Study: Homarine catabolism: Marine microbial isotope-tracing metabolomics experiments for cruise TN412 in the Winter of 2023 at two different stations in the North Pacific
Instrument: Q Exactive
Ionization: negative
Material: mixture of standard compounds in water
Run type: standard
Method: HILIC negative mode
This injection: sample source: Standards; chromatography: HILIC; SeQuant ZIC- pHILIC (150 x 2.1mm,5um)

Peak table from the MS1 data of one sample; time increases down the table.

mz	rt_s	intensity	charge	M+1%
171.067	301	3.7e5	-	-
159.067	301	3.2e5	-	-
122.035	301	3.2e5	-	-
157.051	301	2.9e5	-	-
144.056	301	2.4e5	-	-
162.066	301	2.3e5	-	-
175.062	301	2.3e5	-	-
93.008	301	2.0e5	-	-
189.078	301	2.0e5	-	-
116.024	301	1.7e5	-	-
161.082	301	1.6e5	-	-
119.060	301	1.3e5	-	-
148.062	301	9.6e4	-	-
164.082	301	8.1e4	-	-
199.073	301	7.2e4	-	-
169.051	301	6.7e4	-	-
239.105	301	6.7e4	-	-
227.105	301	6.6e4	-	-
137.046	301	6.5e4	-	-
158.035	301	5.8e4	-	-
93.028	301	5.4e4	-	-
110.024	301	5.1e4	-	-
211.073	301	5.0e4	-	-
96.044	301	4.7e4	-	-
61.043	301	4.0e4	-	-
112.998	302	4.8e4	-	-
157.012	302	4.7e4	-	-
165.041	302	4.0e4	-	-
214.080	303	1.1e5	-	-
187.073	303	5.0e4	-	-
176.057	303	4.3e4	-	-
243.100	304	5.9e4	-	-
112.039	304	4.3e4	-	-
376.123	305	5.3e4	-	-
114.935	305	5.2e4	-	-
214.081	308	1.4e5	-	-
170.996	308	6.5e4	-	-
197.042	308	4.8e4	-	-
283.637	308	3.6e4	-	-
61.027	309	7.6e4	-	-
